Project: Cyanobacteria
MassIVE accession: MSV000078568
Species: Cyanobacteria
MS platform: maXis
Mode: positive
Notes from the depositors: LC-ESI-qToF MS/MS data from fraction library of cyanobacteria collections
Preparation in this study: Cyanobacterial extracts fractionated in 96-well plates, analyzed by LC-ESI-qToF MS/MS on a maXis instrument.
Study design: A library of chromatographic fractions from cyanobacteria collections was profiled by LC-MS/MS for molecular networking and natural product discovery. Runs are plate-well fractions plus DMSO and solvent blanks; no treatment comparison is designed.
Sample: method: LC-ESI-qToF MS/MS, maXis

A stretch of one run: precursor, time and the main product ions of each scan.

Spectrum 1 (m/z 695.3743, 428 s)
Masse 95.048, Int. 6
Masse 125.063, Int. 6
Masse 201.126, Int. 5
Masse 219.043, Int. 6
Masse 269.185, Int. 6
Masse 303.177, Int. 7
Masse 317.180, Int. 6
Masse 345.242, Int. 13
Masse 348.287, Int. 100
Masse 349.291, Int. 21
Masse 369.242, Int. 9
Masse 369.298, Int. 32
Masse 370.295, Int. 18
Masse 371.299, Int. 7
Masse 382.267, Int. 17
Masse 383.275, Int. 6
Masse 389.222, Int. 5
Masse 396.252, Int. 6
Masse 427.180, Int. 5
Masse 482.213, Int. 15
Masse 519.797, Int. 6
Masse 695.365, Int. 12

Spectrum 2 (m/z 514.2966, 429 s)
Masse 122.061, Int. 12
Masse 156.063, Int. 6
Masse 173.059, Int. 6
Masse 176.078, Int. 7
Masse 234.116, Int. 6
Masse 255.174, Int. 6
Masse 264.151, Int. 7
Masse 268.164, Int. 7
Masse 269.186, Int. 13
Masse 332.164, Int. 10
Masse 336.232, Int. 6
Masse 336.259, Int. 10
Masse 352.222, Int. 7
Masse 357.223, Int. 7
Masse 368.263, Int. 12
Masse 369.197, Int. 6
Masse 379.223, Int. 7
Masse 410.940, Int. 8
Masse 432.216, Int. 89
Masse 433.222, Int. 16
Masse 464.267, Int. 6
Masse 514.295, Int. 100

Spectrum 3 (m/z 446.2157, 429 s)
Masse 121.063, Int. 8
Masse 129.075, Int. 8
Masse 176.943, Int. 7
Masse 245.111, Int. 9
Masse 245.888, Int. 9
Masse 264.895, Int. 8
Masse 291.176, Int. 8
Masse 300.070, Int. 8
Masse 345.241, Int. 12
Masse 346.241, Int. 7
Masse 348.289, Int. 19
Masse 349.683, Int. 9
Masse 363.293, Int. 8
Masse 366.213, Int. 9
Masse 367.692, Int. 8
Masse 380.344, Int. 9
Masse 425.384, Int. 8
Masse 426.349, Int. 11
Masse 443.342, Int. 12
Masse 444.243, Int. 10
Masse 444.344, Int. 13
Masse 446.216, Int. 100

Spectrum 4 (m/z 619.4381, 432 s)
Masse 123.117, Int. 8
Masse 135.095, Int. 10
Masse 161.060, Int. 8
Masse 179.107, Int. 9
Masse 183.033, Int. 9
Masse 232.141, Int. 9
Masse 244.084, Int. 9
Masse 259.122, Int. 8
Masse 263.152, Int. 10
Masse 291.060, Int. 11
Masse 295.166, Int. 8
Masse 321.180, Int. 8
Masse 348.289, Int. 26
Masse 366.171, Int. 8
Masse 382.269, Int. 11
Masse 397.214, Int. 9
Masse 416.214, Int. 13
Masse 446.211, Int. 9
Masse 504.260, Int. 8
Masse 515.748, Int. 9
Masse 573.362, Int. 9
Masse 619.435, Int. 100

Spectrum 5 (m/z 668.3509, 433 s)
Masse 147.120, Int. 10
Masse 176.110, Int. 10
Masse 211.161, Int. 11
Masse 246.781, Int. 8
Masse 258.111, Int. 9
Masse 258.159, Int. 9
Masse 262.913, Int. 10
Masse 263.020, Int. 10
Masse 265.122, Int. 9
Masse 306.179, Int. 8
Masse 318.194, Int. 10
Masse 321.212, Int. 11
Masse 346.252, Int. 8
Masse 348.287, Int. 100
Masse 349.292, Int. 24
Masse 377.202, Int. 9
Masse 377.245, Int. 10
Masse 382.275, Int. 21
Masse 383.171, Int. 8
Masse 612.275, Int. 9
Masse 637.358, Int. 12
Masse 668.346, Int. 32

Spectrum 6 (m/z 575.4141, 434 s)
Masse 150.028, Int. 7
Masse 167.097, Int. 9
Masse 223.067, Int. 7
Masse 241.099, Int. 7
Masse 249.151, Int. 9
Masse 256.904, Int. 7
Masse 269.159, Int. 7
Masse 301.239, Int. 8
Masse 315.187, Int. 7
Masse 340.121, Int. 7
Masse 348.286, Int. 14
Masse 376.851, Int. 7
Masse 387.778, Int. 8
Masse 388.456, Int. 8
Masse 403.730, Int. 8
Masse 429.161, Int. 9
Masse 430.671, Int. 10
Masse 519.348, Int. 9
Masse 543.290, Int. 8
Masse 565.223, Int. 8
Masse 566.700, Int. 8
Masse 575.412, Int. 100

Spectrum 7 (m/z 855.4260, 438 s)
Masse 164.943, Int. 9
Masse 177.091, Int. 8
Masse 200.106, Int. 12
Masse 203.098, Int. 8
Masse 234.088, Int. 14
Masse 249.908, Int. 9
Masse 258.073, Int. 7
Masse 270.156, Int. 7
Masse 272.133, Int. 11
Masse 287.165, Int. 7
Masse 318.108, Int. 9
Masse 369.220, Int. 8
Masse 398.230, Int. 13
Masse 412.197, Int. 10
Masse 430.202, Int. 34
Masse 431.205, Int. 9
Masse 448.212, Int. 62
Masse 449.220, Int. 9
Masse 486.260, Int. 8
Masse 575.165, Int. 7
Masse 793.517, Int. 7
Masse 855.426, Int. 100

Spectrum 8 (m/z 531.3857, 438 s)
Masse 147.122, Int. 9
Masse 153.059, Int. 9
Masse 163.148, Int. 8
Masse 188.114, Int. 9
Masse 190.101, Int. 11
Masse 203.039, Int. 9
Masse 219.022, Int. 9
Masse 233.231, Int. 9
Masse 237.089, Int. 10
Masse 263.139, Int. 10
Masse 263.181, Int. 8
Masse 301.125, Int. 10
Masse 309.122, Int. 8
Masse 416.824, Int. 9
Masse 429.182, Int. 8
Masse 487.228, Int. 10
Masse 487.261, Int. 8
Masse 500.896, Int. 11
Masse 511.009, Int. 18
Masse 511.626, Int. 11
Masse 529.253, Int. 9
Masse 531.386, Int. 100

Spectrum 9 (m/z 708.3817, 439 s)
Masse 155.077, Int. 14
Masse 170.110, Int. 13
Masse 174.087, Int. 9
Masse 175.097, Int. 9
Masse 183.006, Int. 10
Masse 275.122, Int. 9
Masse 278.167, Int. 9
Masse 300.925, Int. 9
Masse 344.195, Int. 12
Masse 344.278, Int. 11
Masse 348.287, Int. 40
Masse 349.293, Int. 11
Masse 382.272, Int. 100
Masse 383.271, Int. 43
Masse 392.232, Int. 9
Masse 415.232, Int. 13
Masse 475.354, Int. 9
Masse 482.224, Int. 19
Masse 496.229, Int. 13
Masse 687.396, Int. 10
Masse 704.528, Int. 10
Masse 708.381, Int. 30

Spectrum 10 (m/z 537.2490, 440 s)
Masse 192.085, Int. 8
Masse 201.092, Int. 8
Masse 236.140, Int. 10
Masse 277.163, Int. 10
Masse 279.138, Int. 9
Masse 318.117, Int. 9
Masse 433.223, Int. 12
Masse 437.260, Int. 8
Masse 445.770, Int. 8
Masse 447.253, Int. 39
Masse 448.260, Int. 24
Masse 449.263, Int. 9
Masse 462.198, Int. 9
Masse 464.216, Int. 12
Masse 475.245, Int. 10
Masse 478.227, Int. 11
Masse 493.264, Int. 27
Masse 494.258, Int. 13
Masse 519.235, Int. 12
Masse 535.311, Int. 10
Masse 535.377, Int. 10
Masse 537.250, Int. 100

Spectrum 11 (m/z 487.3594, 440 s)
Masse 119.017, Int. 10
Masse 135.049, Int. 8
Masse 146.902, Int. 10
Masse 149.137, Int. 11
Masse 151.078, Int. 13
Masse 169.188, Int. 12
Masse 181.126, Int. 10
Masse 209.084, Int. 9
Masse 231.911, Int. 9
Masse 235.131, Int. 8
Masse 245.152, Int. 8
Masse 286.997, Int. 10
Masse 338.248, Int. 10
Masse 376.886, Int. 10
Masse 383.842, Int. 11
Masse 437.089, Int. 9
Masse 437.185, Int. 9
Masse 439.214, Int. 8
Masse 441.812, Int. 9
Masse 485.300, Int. 9
Masse 485.764, Int. 10
Masse 487.362, Int. 100

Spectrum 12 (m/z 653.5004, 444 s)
Masse 157.009, Int. 5
Masse 168.032, Int. 5
Masse 206.136, Int. 6
Masse 255.139, Int. 4
Masse 258.808, Int. 4
Masse 280.052, Int. 4
Masse 298.313, Int. 5
Masse 303.152, Int. 4
Masse 311.274, Int. 5
Masse 315.184, Int. 6
Masse 319.223, Int. 5
Masse 337.235, Int. 10
Masse 338.244, Int. 100
Masse 339.248, Int. 43
Masse 340.261, Int. 7
Masse 349.282, Int. 6
Masse 362.174, Int. 4
Masse 462.275, Int. 5
Masse 521.863, Int. 4
Masse 523.260, Int. 5
Masse 545.974, Int. 4
Masse 610.769, Int. 5

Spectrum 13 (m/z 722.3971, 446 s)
Masse 131.086, Int. 11
Masse 187.113, Int. 7
Masse 217.079, Int. 7
Masse 268.092, Int. 11
Masse 285.121, Int. 9
Masse 320.795, Int. 9
Masse 339.189, Int. 8
Masse 341.179, Int. 9
Masse 342.175, Int. 7
Masse 348.286, Int. 17
Masse 349.286, Int. 9
Masse 357.395, Int. 7
Masse 385.252, Int. 9
Masse 391.250, Int. 8
Masse 408.297, Int. 7
Masse 417.132, Int. 8
Masse 481.251, Int. 7
Masse 510.247, Int. 23
Masse 511.238, Int. 9
Masse 623.332, Int. 9
Masse 624.304, Int. 11
Masse 722.398, Int. 100

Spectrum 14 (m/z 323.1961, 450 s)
Masse 124.097, Int. 7
Masse 127.077, Int. 8
Masse 149.033, Int. 7
Masse 167.048, Int. 8
Masse 173.131, Int. 10
Masse 191.187, Int. 7
Masse 221.151, Int. 7
Masse 223.091, Int. 7
Masse 237.104, Int. 7
Masse 255.127, Int. 7
Masse 275.194, Int. 8
Masse 279.232, Int. 8
Masse 281.193, Int. 7
Masse 294.278, Int. 18
Masse 296.207, Int. 7
Masse 298.049, Int. 7
Masse 307.266, Int. 8
Masse 312.005, Int. 7
Masse 320.182, Int. 7
Masse 321.170, Int. 7
Masse 321.246, Int. 8
Masse 323.199, Int. 100

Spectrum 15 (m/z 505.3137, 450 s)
Masse 181.129, Int. 5
Masse 191.104, Int. 12
Masse 195.062, Int. 6
Masse 197.063, Int. 6
Masse 200.095, Int. 5
Masse 203.169, Int. 5
Masse 209.114, Int. 5
Masse 220.119, Int. 5
Masse 235.093, Int. 7
Masse 240.950, Int. 5
Masse 284.312, Int. 5
Masse 289.182, Int. 5
Masse 319.175, Int. 5
Masse 323.203, Int. 5
Masse 329.173, Int. 11
Masse 337.209, Int. 5
Masse 344.662, Int. 6
Masse 395.396, Int. 5
Masse 447.273, Int. 31
Masse 448.279, Int. 7
Masse 487.305, Int. 8
Masse 505.310, Int. 100

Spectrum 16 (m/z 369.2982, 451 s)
Masse 121.065, Int. 8
Masse 138.126, Int. 7
Masse 147.117, Int. 8
Masse 171.018, Int. 8
Masse 184.206, Int. 8
Masse 191.187, Int. 9
Masse 228.193, Int. 8
Masse 244.968, Int. 8
Masse 280.219, Int. 8
Masse 285.179, Int. 10
Masse 293.211, Int. 8
Masse 294.285, Int. 7
Masse 317.188, Int. 8
Masse 323.201, Int. 9
Masse 327.219, Int. 8
Masse 330.181, Int. 8
Masse 334.299, Int. 11
Masse 339.219, Int. 9
Masse 350.145, Int. 9
Masse 352.321, Int. 8
Masse 367.155, Int. 8
Masse 369.297, Int. 100

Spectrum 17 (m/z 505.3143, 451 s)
Masse 97.106, Int. 10
Masse 109.103, Int. 10
Masse 133.098, Int. 8
Masse 158.948, Int. 10
Masse 163.146, Int. 9
Masse 187.105, Int. 10
Masse 205.208, Int. 8
Masse 209.109, Int. 10
Masse 223.177, Int. 8
Masse 236.136, Int. 8
Masse 273.177, Int. 11
Masse 273.198, Int. 8
Masse 279.229, Int. 17
Masse 279.703, Int. 11
Masse 293.202, Int. 8
Masse 352.147, Int. 11
Masse 396.254, Int. 9
Masse 447.128, Int. 8
Masse 447.267, Int. 40
Masse 463.110, Int. 8
Masse 463.791, Int. 9
Masse 505.311, Int. 100

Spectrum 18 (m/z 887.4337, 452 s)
Masse 187.146, Int. 10
Masse 279.155, Int. 11
Masse 355.168, Int. 10
Masse 431.192, Int. 10
Masse 467.232, Int. 12
Masse 511.217, Int. 14
Masse 512.230, Int. 12
Masse 571.241, Int. 9
Masse 572.247, Int. 14
Masse 573.225, Int. 11
Masse 585.362, Int. 9
Masse 631.274, Int. 13
Masse 633.239, Int. 12
Masse 663.373, Int. 10
Masse 689.368, Int. 10
Masse 690.364, Int. 10
Masse 723.437, Int. 10
Masse 767.387, Int. 13
Masse 827.406, Int. 40
Masse 828.405, Int. 12
Masse 829.409, Int. 10
Masse 887.432, Int. 100

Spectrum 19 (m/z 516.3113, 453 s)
Masse 127.895, Int. 3
Masse 135.118, Int. 3
Masse 149.098, Int. 4
Masse 173.137, Int. 3
Masse 177.117, Int. 3
Masse 180.128, Int. 3
Masse 180.198, Int. 4
Masse 188.116, Int. 4
Masse 269.188, Int. 8
Masse 280.169, Int. 3
Masse 291.138, Int. 3
Masse 295.200, Int. 4
Masse 371.311, Int. 4
Masse 372.290, Int. 4
Masse 380.305, Int. 5
Masse 406.225, Int. 4
Masse 431.249, Int. 4
Masse 432.217, Int. 14
Masse 473.719, Int. 4
Masse 482.296, Int. 3
Masse 513.291, Int. 3
Masse 516.311, Int. 100

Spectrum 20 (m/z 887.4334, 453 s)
Masse 275.121, Int. 8
Masse 468.223, Int. 11
Masse 507.388, Int. 7
Masse 511.217, Int. 9
Masse 571.249, Int. 12
Masse 572.250, Int. 11
Masse 604.252, Int. 7
Masse 645.370, Int. 7
Masse 658.340, Int. 11
Masse 663.384, Int. 7
Masse 689.353, Int. 14
Masse 705.393, Int. 10
Masse 707.355, Int. 11
Masse 717.345, Int. 9
Masse 723.399, Int. 12
Masse 749.378, Int. 10
Masse 767.400, Int. 19
Masse 776.292, Int. 7
Masse 783.423, Int. 14
Masse 827.399, Int. 12
Masse 828.421, Int. 7
Masse 887.432, Int. 100

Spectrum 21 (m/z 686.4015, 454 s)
Masse 231.170, Int. 6
Masse 242.118, Int. 59
Masse 243.121, Int. 11
Masse 445.291, Int. 100
Masse 446.294, Int. 21
Masse 447.295, Int. 5

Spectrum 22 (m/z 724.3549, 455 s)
Masse 139.033, Int. 3
Masse 146.066, Int. 3
Masse 147.076, Int. 3
Masse 174.179, Int. 3
Masse 175.089, Int. 2
Masse 253.080, Int. 2
Masse 262.175, Int. 3
Masse 267.161, Int. 4
Masse 273.207, Int. 3
Masse 284.168, Int. 3
Masse 285.182, Int. 3
Masse 299.094, Int. 3
Masse 350.212, Int. 3
Masse 369.308, Int. 3
Masse 448.191, Int. 4
Masse 496.176, Int. 3
Masse 513.243, Int. 3
Masse 560.326, Int. 3
Masse 705.431, Int. 3
Masse 705.468, Int. 3
Masse 722.400, Int. 5
Masse 724.357, Int. 100

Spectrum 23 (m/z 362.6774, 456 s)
Masse 89.060, Int. 9
Masse 121.064, Int. 8
Masse 133.101, Int. 8
Masse 141.866, Int. 10
Masse 149.135, Int. 8
Masse 198.176, Int. 11
Masse 207.102, Int. 8
Masse 213.040, Int. 9
Masse 272.122, Int. 9
Masse 273.286, Int. 8
Masse 304.256, Int. 8
Masse 317.179, Int. 39
Masse 318.180, Int. 18
Masse 323.163, Int. 8
Masse 328.268, Int. 12
Masse 329.104, Int. 9
Masse 332.210, Int. 9
Masse 335.186, Int. 20
Masse 344.220, Int. 8
Masse 348.656, Int. 9
Masse 360.240, Int. 12
Masse 362.677, Int. 100

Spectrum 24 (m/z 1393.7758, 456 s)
Masse 708.384, Int. 100
Masse 709.387, Int. 38
Masse 710.387, Int. 11

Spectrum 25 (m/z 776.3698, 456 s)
Masse 227.104, Int. 7
Masse 264.104, Int. 7
Masse 311.116, Int. 7
Masse 311.260, Int. 7
Masse 317.181, Int. 11
Masse 335.130, Int. 8
Masse 402.208, Int. 13
Masse 403.202, Int. 8
Masse 415.232, Int. 6
Masse 416.225, Int. 9
Masse 433.650, Int. 7
Masse 447.192, Int. 6
Masse 496.231, Int. 13
Masse 497.219, Int. 9
Masse 511.738, Int. 7
Masse 657.891, Int. 7
Masse 708.283, Int. 8
Masse 708.381, Int. 100
Masse 709.384, Int. 52
Masse 710.394, Int. 13
Masse 730.362, Int. 17
Masse 773.481, Int. 6

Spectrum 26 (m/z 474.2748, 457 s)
Masse 137.173, Int. 2
Masse 145.062, Int. 2
Masse 149.091, Int. 2
Masse 170.116, Int. 2
Masse 185.167, Int. 2
Masse 210.953, Int. 2
Masse 278.204, Int. 2
Masse 279.181, Int. 2
Masse 293.180, Int. 2
Masse 310.169, Int. 2
Masse 311.267, Int. 2
Masse 317.173, Int. 2
Masse 338.775, Int. 3
Masse 362.676, Int. 6
Masse 363.177, Int. 2
Masse 377.311, Int. 2
Masse 377.670, Int. 2
Masse 386.650, Int. 2
Masse 436.399, Int. 2
Masse 450.692, Int. 2
Masse 471.805, Int. 3
Masse 474.275, Int. 100

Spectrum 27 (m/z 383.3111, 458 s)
Masse 83.066, Int. 8
Masse 86.883, Int. 8
Masse 137.129, Int. 8
Masse 184.117, Int. 8
Masse 217.071, Int. 8
Masse 239.143, Int. 9
Masse 244.146, Int. 13
Masse 256.072, Int. 9
Masse 273.184, Int. 12
Masse 304.265, Int. 8
Masse 305.218, Int. 10
Masse 309.211, Int. 8
Masse 322.098, Int. 10
Masse 329.124, Int. 10
Masse 340.242, Int. 8
Masse 357.200, Int. 8
Masse 362.677, Int. 55
Masse 363.175, Int. 31
Masse 363.687, Int. 11
Masse 364.192, Int. 10
Masse 381.168, Int. 8
Masse 383.312, Int. 100

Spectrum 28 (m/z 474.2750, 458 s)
Masse 123.117, Int. 1
Masse 326.657, Int. 1
Masse 363.669, Int. 1
Masse 390.070, Int. 1
Masse 419.225, Int. 1
Masse 450.819, Int. 1
Masse 471.798, Int. 1
Masse 472.296, Int. 1
Masse 474.276, Int. 100

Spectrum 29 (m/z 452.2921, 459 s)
Masse 94.105, Int. 10
Masse 168.058, Int. 17
Masse 169.042, Int. 56
Masse 169.065, Int. 11
Masse 170.052, Int. 9
Masse 171.036, Int. 22
Masse 172.045, Int. 12
Masse 180.856, Int. 11
Masse 186.069, Int. 32
Masse 230.932, Int. 9
Masse 285.851, Int. 9
Masse 321.184, Int. 10
Masse 341.178, Int. 9
Masse 342.161, Int. 9
Masse 373.158, Int. 10
Masse 374.921, Int. 11
Masse 420.266, Int. 100
Masse 421.266, Int. 16
Masse 421.310, Int. 10
Masse 422.260, Int. 31
Masse 423.266, Int. 20
Masse 452.291, Int. 27

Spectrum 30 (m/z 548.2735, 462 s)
Masse 140.117, Int. 10
Masse 149.135, Int. 12
Masse 171.116, Int. 10
Masse 207.166, Int. 10
Masse 237.116, Int. 11
Masse 267.167, Int. 11
Masse 278.094, Int. 11
Masse 286.124, Int. 11
Masse 293.244, Int. 10
Masse 307.161, Int. 13
Masse 317.183, Int. 10
Masse 335.188, Int. 15
Masse 337.227, Int. 11
Masse 346.104, Int. 11
Masse 363.225, Int. 12
Masse 375.214, Int. 13
Masse 471.201, Int. 10
Masse 472.477, Int. 10
Masse 505.288, Int. 11
Masse 528.006, Int. 13
Masse 545.362, Int. 15
Masse 548.275, Int. 100
